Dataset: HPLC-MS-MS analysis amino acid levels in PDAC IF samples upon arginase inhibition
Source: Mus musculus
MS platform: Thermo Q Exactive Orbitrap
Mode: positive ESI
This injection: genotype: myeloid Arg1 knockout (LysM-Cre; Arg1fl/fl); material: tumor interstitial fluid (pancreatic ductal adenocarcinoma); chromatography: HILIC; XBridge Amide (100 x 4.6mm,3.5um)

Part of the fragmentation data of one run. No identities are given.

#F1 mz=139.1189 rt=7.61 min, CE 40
strong (>30%): 92.1103
medium (5-30%): 74.0867
weak (<5%): 121.0396

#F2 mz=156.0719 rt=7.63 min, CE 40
strong (>30%): 60.0569 63.0176 109.0634 138.0487
medium (5-30%): 77.0274 78.0671 91.0397 107.0655 156.0722
weak (<5%): 74.0964 89.0420 89.0548 112.0524 130.0632

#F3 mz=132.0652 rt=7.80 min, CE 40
strong (>30%): 86.0965
medium (5-30%): 69.0700

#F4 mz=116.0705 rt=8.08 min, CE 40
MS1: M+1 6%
strong (>30%): 70.0653
medium (5-30%): 116.0706

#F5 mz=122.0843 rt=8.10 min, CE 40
strong (>30%): 75.0756 122.0845

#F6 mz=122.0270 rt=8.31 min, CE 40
strong (>30%): 75.0756
weak (<5%): 56.0498 104.0707

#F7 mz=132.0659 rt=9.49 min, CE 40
strong (>30%): 86.0965
weak (<5%): 69.0701

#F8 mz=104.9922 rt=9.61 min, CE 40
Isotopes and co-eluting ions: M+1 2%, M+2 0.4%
strong (>30%): 50.7528 53.8273 56.3394 57.2132 57.9782

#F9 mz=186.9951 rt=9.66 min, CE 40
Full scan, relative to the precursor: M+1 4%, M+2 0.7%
strong (>30%): 104.9924
weak (<5%): 52.2972 52.7170 57.7615 60.0863 65.3641 70.7819 134.1958 142.2830 145.8010

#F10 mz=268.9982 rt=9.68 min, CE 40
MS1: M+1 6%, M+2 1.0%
strong (>30%): 104.9924

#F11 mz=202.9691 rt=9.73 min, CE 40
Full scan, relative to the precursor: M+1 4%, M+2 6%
strong (>30%): 54.6981 59.7706 83.6340 121.9951 124.4690 128.2055

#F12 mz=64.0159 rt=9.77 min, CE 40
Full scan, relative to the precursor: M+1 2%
strong (>30%): 61.6266

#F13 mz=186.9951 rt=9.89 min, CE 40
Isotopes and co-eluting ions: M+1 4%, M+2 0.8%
strong (>30%): 104.9925
weak (<5%): 52.0123 58.4461 72.3085 132.2014 143.4199

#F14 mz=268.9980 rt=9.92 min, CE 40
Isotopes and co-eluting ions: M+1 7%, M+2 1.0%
strong (>30%): 104.9923

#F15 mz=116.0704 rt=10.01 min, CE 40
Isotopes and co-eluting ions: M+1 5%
strong (>30%): 70.0653
medium (5-30%): 116.0707

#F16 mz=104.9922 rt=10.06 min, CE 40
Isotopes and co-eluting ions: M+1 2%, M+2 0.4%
strong (>30%): 63.7574 69.2365 74.1061 74.8841 75.5211 79.6238 87.6395

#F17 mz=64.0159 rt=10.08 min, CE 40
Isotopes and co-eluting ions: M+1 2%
strong (>30%): 55.0931

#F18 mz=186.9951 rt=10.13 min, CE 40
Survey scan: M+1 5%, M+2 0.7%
strong (>30%): 104.9923
weak (<5%): 51.9293 57.9780 105.0150

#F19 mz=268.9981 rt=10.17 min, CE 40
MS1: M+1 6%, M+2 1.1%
strong (>30%): 104.9924

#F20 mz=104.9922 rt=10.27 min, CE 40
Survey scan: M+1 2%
strong (>30%): 60.9681 65.7437 81.7129 86.6778 87.9426 91.1673

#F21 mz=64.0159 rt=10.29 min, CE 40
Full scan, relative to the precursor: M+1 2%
strong (>30%): 58.2829 62.1010

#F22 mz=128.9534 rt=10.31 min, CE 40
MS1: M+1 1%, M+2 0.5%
strong (>30%): 128.9536
medium (5-30%): 62.9819
weak (<5%): 101.8494

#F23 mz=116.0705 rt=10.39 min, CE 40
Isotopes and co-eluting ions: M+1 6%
strong (>30%): 70.0653
medium (5-30%): 116.0707

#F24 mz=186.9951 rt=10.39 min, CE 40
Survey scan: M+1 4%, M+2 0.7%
strong (>30%): 104.9924
medium (5-30%): 94.9324
weak (<5%): 113.0035 169.1756

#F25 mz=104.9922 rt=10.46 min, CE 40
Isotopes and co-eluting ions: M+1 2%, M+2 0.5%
strong (>30%): 50.6011 56.9035 73.0485 80.2483 91.1535

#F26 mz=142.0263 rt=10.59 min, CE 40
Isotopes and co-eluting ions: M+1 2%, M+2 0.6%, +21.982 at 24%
strong (>30%): 60.8639 61.3906 83.5359 88.9572 119.7987

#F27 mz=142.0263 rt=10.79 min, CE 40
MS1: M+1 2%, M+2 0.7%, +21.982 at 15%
strong (>30%): 62.4118 79.1801 103.6523 109.0587 120.8228 124.3964 130.1663 142.0267

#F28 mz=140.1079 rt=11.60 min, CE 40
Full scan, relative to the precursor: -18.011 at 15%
strong (>30%): 75.0757 122.0845

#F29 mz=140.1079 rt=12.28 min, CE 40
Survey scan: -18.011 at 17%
strong (>30%): 75.0757 122.0845
medium (5-30%): 122.0973

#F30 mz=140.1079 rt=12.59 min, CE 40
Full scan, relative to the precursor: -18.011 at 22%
strong (>30%): 75.0757 122.0845

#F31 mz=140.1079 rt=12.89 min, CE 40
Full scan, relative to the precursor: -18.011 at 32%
strong (>30%): 75.0757 122.0845

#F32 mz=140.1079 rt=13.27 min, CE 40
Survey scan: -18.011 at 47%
strong (>30%): 75.0757 122.0845
medium (5-30%): 122.0971

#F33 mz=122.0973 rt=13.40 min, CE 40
strong (>30%): 75.0757
medium (5-30%): 122.0976
weak (<5%): 56.0499 104.0706 104.0867

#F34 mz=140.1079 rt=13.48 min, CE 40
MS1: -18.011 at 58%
strong (>30%): 75.0756 122.0845

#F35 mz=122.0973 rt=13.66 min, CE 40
strong (>30%): 75.0757
medium (5-30%): 122.0976
weak (<5%): 56.0499 104.0705 104.0868

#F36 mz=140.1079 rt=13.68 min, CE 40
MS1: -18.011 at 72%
strong (>30%): 75.0757 122.0845

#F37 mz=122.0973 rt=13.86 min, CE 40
strong (>30%): 75.0757
medium (5-30%): 104.0706 122.0976
weak (<5%): 56.0499 104.0868

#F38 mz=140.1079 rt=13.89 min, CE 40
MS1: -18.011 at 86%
strong (>30%): 75.0757 122.0845
medium (5-30%): 122.0973

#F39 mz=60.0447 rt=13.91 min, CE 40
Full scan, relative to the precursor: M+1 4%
strong (>30%): 60.0447
weak (<5%): 50.0419

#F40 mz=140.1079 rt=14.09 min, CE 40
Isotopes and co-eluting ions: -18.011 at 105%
strong (>30%): 75.0757 122.0845
medium (5-30%): 122.0974

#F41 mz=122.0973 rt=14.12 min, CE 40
strong (>30%): 75.0756
medium (5-30%): 104.0705 122.0976
weak (<5%): 56.0498 104.0868 105.0701

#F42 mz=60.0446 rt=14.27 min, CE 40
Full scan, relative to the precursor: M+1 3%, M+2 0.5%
strong (>30%): 60.0447 60.0640
medium (5-30%): 60.0577

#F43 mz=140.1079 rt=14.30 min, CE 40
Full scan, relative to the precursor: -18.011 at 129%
strong (>30%): 75.0757 122.0845
weak (<5%): 140.1080

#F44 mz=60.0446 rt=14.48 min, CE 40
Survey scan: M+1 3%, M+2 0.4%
strong (>30%): 60.0447 60.0640
medium (5-30%): 60.0577
weak (<5%): 60.3022

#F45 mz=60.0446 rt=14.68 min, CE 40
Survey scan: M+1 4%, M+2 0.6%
strong (>30%): 60.0447
weak (<5%): 52.0335

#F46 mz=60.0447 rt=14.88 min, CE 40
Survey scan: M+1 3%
strong (>30%): 60.0447 60.0640
medium (5-30%): 60.0577
